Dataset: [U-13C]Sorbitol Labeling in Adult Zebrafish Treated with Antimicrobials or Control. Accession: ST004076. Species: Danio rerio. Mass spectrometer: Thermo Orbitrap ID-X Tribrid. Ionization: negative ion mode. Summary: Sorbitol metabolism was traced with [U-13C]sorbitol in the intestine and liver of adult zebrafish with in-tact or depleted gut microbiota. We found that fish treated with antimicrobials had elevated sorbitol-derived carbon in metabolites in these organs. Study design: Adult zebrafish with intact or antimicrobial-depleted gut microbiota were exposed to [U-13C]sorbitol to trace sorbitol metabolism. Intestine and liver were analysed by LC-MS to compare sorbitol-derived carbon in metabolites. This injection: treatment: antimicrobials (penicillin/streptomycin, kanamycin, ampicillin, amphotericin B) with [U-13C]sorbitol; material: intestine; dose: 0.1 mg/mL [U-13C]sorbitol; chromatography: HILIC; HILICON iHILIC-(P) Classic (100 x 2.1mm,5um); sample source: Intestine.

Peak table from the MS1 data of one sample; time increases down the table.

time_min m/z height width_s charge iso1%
13.08 182.989 1.1e5 64 1 2
13.08 174.992 5.5e3 63 - -
13.09 89.024 1.3e5 8 - -
13.09 78.959 1.7e4 2 - -
13.10 116.934 1.1e4 29 - -
13.11 73.029 3.6e4 61 - -
13.11 83.025 1.9e4 58 - -
13.14 89.024 1.2e5 6 - -
13.15 125.900 4.3e4 12 - -
13.15 341.025 4.2e3 7 - -
13.16 260.025 5.1e3 8 1 24
13.17 168.981 1.7e4 7 - -
13.17 261.072 9.0e3 7 - -
13.18 68.996 4.0e4 7 - -
13.20 216.981 7.1e3 7 - -
13.21 89.025 1.2e5 8 - -
13.22 250.039 6.5e3 7 - -
13.23 83.025 7.6e3 5 - -
13.24 118.993 8.1e3 8 - -
13.25 158.994 1.6e4 2 - -
13.28 68.996 4.5e3 6 - -
13.29 94.981 9.2e3 4 - -
13.30 238.996 7.8e3 2 - -
13.30 247.057 4.5e3 7 - -
13.31 180.030 1.8e4 6 - -
13.31 212.914 4.0e3 7 - -
13.32 179.046 4.3e3 7 - -
13.33 147.947 1.3e4 5 - -
13.34 114.980 1.4e4 12 - -
13.34 156.908 5.9e3 11 - -
13.34 149.945 5.0e3 4 - -
13.34 141.022 4.3e3 5 - -
13.35 158.993 5.3e4 5 - -
13.35 294.903 2.3e4 10 1 9
13.35 157.053 8.2e3 6 - -
13.35 156.973 6.0e3 15 - -
13.35 505.990 7.4e4 7 1 9
13.35 158.970 2.4e4 16 - -
13.35 217.005 1.5e4 8 - -
13.35 159.965 6.1e3 5 - -
